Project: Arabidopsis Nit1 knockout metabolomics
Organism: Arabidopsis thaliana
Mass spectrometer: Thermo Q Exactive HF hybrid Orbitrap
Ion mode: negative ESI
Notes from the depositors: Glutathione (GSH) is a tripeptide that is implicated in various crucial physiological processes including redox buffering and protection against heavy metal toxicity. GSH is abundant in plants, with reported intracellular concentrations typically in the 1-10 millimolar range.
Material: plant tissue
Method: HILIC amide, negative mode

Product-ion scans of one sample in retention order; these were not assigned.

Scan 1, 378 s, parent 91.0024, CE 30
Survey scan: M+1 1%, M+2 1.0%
52.789=100%

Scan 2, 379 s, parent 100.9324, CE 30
100.932=100%, 73.028=5%, 56.076=4%, 61.964=3%

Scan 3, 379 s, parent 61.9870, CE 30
61.987=100%

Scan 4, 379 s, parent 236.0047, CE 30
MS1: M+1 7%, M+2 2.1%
61.987=100%, 142.998=9%

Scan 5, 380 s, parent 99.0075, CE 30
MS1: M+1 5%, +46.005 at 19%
71.013=100%, 99.008=13%, 78.965=5%

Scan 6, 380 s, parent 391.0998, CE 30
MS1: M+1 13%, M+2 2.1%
61.987=100%

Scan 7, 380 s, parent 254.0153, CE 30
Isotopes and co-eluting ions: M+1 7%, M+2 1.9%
61.987=100%

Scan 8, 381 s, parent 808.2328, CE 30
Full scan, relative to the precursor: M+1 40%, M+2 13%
223.061=100%, 164.047=12%, 71.013=10%, 115.003=4%

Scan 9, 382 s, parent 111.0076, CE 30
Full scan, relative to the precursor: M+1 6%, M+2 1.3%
83.013=100%, 55.018=30%, 111.007=24%, 71.338=6%, 90.700=6%, 90.757=5%, 53.524=5%

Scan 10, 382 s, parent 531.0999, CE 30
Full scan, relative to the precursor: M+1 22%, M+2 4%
61.987=100%, 223.061=42%, 164.047=10%, 71.013=6%

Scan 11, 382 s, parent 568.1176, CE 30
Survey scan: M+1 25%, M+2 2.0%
223.061=100%, 142.025=54%, 185.031=36%, 228.038=35%, 140.009=30%, 97.003=27%, 71.012=18%, 164.047=16%, 133.014=5%, 208.037=5%

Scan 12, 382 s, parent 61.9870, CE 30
61.987=100%

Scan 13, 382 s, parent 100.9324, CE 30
100.932=100%, 73.028=13%, 59.013=4%

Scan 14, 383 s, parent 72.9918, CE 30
72.992=100%, 69.537=7%

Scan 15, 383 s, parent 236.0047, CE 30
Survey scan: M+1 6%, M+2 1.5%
61.987=100%, 142.998=10%

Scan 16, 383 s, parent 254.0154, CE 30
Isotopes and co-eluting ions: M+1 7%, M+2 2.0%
61.987=100%

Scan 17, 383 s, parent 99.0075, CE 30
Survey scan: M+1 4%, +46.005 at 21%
71.013=100%, 99.008=14%

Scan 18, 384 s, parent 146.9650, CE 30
61.987=100%, 85.028=9%, 59.013=7%

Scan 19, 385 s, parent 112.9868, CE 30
68.995=100%, 85.028=70%, 68.320=50%, 103.270=43%

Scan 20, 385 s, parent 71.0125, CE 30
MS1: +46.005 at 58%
71.013=100%, 68.997=4%, 53.002=4%

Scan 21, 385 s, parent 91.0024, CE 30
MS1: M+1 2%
88.221=100%, 71.496=98%, 67.435=96%

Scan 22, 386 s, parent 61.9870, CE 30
61.987=100%

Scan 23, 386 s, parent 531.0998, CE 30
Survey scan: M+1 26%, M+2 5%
223.061=100%, 164.047=16%, 71.012=11%, 61.987=5%, 115.003=4%

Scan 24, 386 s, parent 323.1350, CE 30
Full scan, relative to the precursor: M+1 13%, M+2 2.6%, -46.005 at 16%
220.468=100%, 105.936=85%, 61.095=82%, 74.381=75%, 166.357=73%

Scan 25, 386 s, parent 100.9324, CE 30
100.932=100%, 73.028=14%, 59.012=5%, 83.931=4%, 71.012=3%

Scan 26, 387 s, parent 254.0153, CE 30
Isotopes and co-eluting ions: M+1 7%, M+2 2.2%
61.987=100%

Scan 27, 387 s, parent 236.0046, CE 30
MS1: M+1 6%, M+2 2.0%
61.987=100%, 142.998=11%

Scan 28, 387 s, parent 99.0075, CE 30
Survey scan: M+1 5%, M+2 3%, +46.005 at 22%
71.013=100%, 99.008=15%, 78.965=7%, 65.978=5%

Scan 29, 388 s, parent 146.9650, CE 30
61.987=100%

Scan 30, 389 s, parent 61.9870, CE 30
61.987=100%

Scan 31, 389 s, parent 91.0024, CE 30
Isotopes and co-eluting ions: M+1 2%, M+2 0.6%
54.319=100%, 62.042=87%, 77.318=81%, 72.902=80%

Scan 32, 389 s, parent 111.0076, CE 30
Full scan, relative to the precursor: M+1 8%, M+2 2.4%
83.013=100%, 111.008=15%, 55.018=11%, 91.927=8%

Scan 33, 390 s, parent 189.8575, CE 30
143.864=100%, 161.875=45%, 189.858=14%, 61.987=14%

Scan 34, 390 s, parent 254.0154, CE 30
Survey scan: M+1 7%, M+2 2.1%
61.987=100%

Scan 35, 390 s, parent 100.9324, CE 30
100.932=100%, 73.028=8%, 73.035=4%

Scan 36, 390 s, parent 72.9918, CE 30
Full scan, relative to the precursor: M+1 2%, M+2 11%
72.992=100%, 56.241=9%, 58.425=8%, 51.557=8%, 58.226=7%

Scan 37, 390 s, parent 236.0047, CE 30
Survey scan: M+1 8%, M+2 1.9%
61.987=100%, 142.998=9%

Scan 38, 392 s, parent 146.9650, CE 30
61.987=100%

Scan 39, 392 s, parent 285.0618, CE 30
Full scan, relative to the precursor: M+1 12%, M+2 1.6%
153.018=100%, 285.062=99%, 109.028=25%, 152.011=9%

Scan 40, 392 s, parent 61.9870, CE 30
61.987=100%

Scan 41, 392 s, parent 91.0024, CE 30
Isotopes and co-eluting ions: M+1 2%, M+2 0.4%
69.766=100%, 53.223=92%, 50.776=91%

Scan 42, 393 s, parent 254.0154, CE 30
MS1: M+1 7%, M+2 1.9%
61.987=100%

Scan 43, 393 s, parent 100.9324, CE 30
100.932=100%, 59.013=3%, 52.955=3%

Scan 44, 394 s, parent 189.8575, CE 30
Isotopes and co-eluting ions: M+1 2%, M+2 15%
143.864=100%, 161.875=45%, 61.987=17%, 189.857=15%

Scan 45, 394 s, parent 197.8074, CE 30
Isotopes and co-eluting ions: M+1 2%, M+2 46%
197.808=100%, 162.838=87%, 160.841=31%

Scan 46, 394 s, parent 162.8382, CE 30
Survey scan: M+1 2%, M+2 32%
162.838=100%, 119.049=1%

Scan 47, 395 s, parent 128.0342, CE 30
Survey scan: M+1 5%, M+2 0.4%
128.034=100%, 53.640=1%

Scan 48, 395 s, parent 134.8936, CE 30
134.894=100%, 99.924=2%

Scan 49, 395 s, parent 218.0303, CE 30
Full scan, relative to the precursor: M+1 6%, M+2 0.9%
72.992=100%, 100.003=48%, 127.869=8%, 159.859=4%

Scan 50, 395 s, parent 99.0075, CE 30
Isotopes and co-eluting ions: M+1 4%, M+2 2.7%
71.013=100%, 99.008=8%

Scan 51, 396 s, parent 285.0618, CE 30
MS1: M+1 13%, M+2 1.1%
285.062=100%, 153.018=77%, 109.028=17%, 152.011=7%

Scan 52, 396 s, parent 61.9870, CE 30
61.987=100%

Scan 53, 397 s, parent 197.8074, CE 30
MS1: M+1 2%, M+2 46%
197.807=100%, 162.838=92%, 160.841=35%

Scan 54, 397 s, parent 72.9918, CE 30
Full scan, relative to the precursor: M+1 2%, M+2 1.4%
72.992=100%, 72.942=2%

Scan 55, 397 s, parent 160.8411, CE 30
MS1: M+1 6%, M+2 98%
160.841=100%, 99.044=4%, 57.033=3%, 87.008=2%, 59.013=2%, 71.013=1%, 101.023=1%

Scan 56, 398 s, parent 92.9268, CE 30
92.927=100%, 88.520=2%, 55.346=2%, 57.726=2%, 86.767=2%, 62.825=2%

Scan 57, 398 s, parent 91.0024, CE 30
69.904=100%, 80.557=93%

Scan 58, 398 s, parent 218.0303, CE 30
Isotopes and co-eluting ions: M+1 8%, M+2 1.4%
72.992=100%, 100.003=47%

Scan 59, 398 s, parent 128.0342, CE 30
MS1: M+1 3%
128.034=100%, 82.029=2%

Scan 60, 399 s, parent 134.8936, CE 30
134.894=100%, 99.925=2%, 75.007=1%
